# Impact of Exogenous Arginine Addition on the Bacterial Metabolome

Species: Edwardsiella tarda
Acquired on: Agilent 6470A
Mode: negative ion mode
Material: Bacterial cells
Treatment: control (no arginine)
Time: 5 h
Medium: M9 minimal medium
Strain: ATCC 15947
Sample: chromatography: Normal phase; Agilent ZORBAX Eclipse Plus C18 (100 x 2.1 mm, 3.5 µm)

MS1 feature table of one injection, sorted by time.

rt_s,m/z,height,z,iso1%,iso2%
526,108.7677,1.1e6,-,-,-
526,1026.5904,7.4e5,-,-,-
526,273.2064,6.8e5,-,-,-
527,396.2532,5.7e6,-,-,-
527,777.4336,4.7e6,1,37,-
527,128.9483,2.9e6,-,-,-
527,811.4983,1.2e6,-,-,-
527,102.9306,7.9e5,-,-,-
527,117.9349,7.2e5,-,-,-
527,945.5247,6.3e5,-,-,-
527,520.2669,2.5e6,-,-,-
527,393.0694,1.4e6,-,-,-
527,660.4689,1.4e6,-,-,-
527,118.9255,1.2e6,-,-,-
527,186.0244,6.5e5,-,-,-
528,450.2788,5.5e6,-,-,-
528,549.1521,1.4e6,-,-,-
528,449.1895,9.8e5,-,-,-
528,971.5382,7.3e5,-,-,-
528,858.4906,6.8e5,-,-,-
528,134.0458,6.0e5,-,-,-
528,480.1955,3.2e6,-,-,-
528,461.2736,1.8e6,-,-,-
528,600.1861,1.7e6,-,-,-
528,128.9581,6.9e5,-,-,-
529,396.2613,3.1e6,-,-,-
529,525.1767,1.8e6,-,-,-
529,393.8748,1.8e6,-,-,-
529,398.5921,1.6e6,-,-,-
529,226.1809,1.1e6,-,-,-
529,228.2284,1.1e6,-,-,-
529,1231.6419,6.9e5,-,-,-
529,173.9251,6.4e5,-,-,-
529,129.0179,6.1e5,-,-,-
529,227.2115,3.8e6,-,-,-
529,453.1794,3.5e6,-,-,-
529,622.3108,2.9e6,-,-,-
529,815.4361,2.2e6,-,-,-
529,395.7336,2.1e6,-,-,-
529,593.1644,1.9e6,-,-,-
529,399.2309,1.9e6,-,-,-
529,455.1757,1.4e6,-,-,-
529,735.1587,1.1e6,-,-,-
529,110.9838,9.6e5,-,-,-
529,821.4795,9.5e5,-,-,-
529,227.1798,9.3e5,-,-,-
529,668.1730,7.7e5,-,-,-
529,580.2868,7.1e5,-,-,-
529,825.4282,6.3e5,-,-,-
530,117.9272,4.7e6,-,-,-
530,881.4172,3.1e6,1,46,26
530,949.4065,1.6e6,1,50,-
530,115.8016,1.4e6,-,-,-
530,249.1523,8.9e5,-,-,-
530,209.1902,8.2e5,-,-,-
530,441.2512,3.0e6,-,-,-
530,1022.5600,2.5e6,1,74,-
530,1044.5420,1.4e6,1,46,-
530,130.9453,9.4e5,-,-,-
530,101.8066,5.9e5,-,-,-
530,101.9323,2.4e6,-,-,-
531,144.9221,3.0e6,-,-,-
531,446.9060,8.2e5,-,-,-
531,514.8912,7.6e5,-,-,-
531,396.0721,2.8e6,-,-,-
531,667.1700,2.4e6,-,-,-
531,475.2064,2.3e6,-,-,-
531,595.2996,1.8e6,-,-,-
531,156.5826,1.4e6,-,-,-
531,101.8046,1.1e6,-,-,-
531,227.1802,8.3e5,-,-,-
532,694.3182,3.7e6,1,36,-
532,558.2813,2.7e6,1,32,-
532,492.2336,1.8e6,-,-,-
532,156.5867,5.9e5,-,-,-
532,512.2886,1.9e6,-,-,-
532,227.1404,1.5e6,-,-,-
532,395.3197,1.3e6,-,-,-
532,656.8856,8.6e5,-,-,-
532,593.3236,7.2e5,-,-,-
533,517.3048,1.8e6,1,49,-
533,226.9651,1.0e6,-,-,-
533,834.4902,1.9e6,1,49,-
533,310.9306,1.2e6,-,-,-
533,160.9754,8.0e5,-,-,-
534,546.2838,1.3e6,-,-,-
534,102.9554,7.8e5,-,-,-
534,506.2482,4.6e6,1,25,-
534,384.9342,4.2e6,-,-,-
534,241.2164,1.9e6,1,26,-
534,198.9306,1.5e6,-,-,-
534,158.9773,1.4e6,-,-,-
534,588.8975,1.3e6,-,-,-
534,378.9185,1.3e6,-,-,-
534,109.5654,1.0e6,-,-,-
534,582.8798,7.2e5,-,-,-
535,395.3543,4.4e6,-,-,-
535,566.3096,2.7e6,1,33,-
535,580.3260,2.7e6,1,25,-
535,242.9427,2.3e6,-,-,-
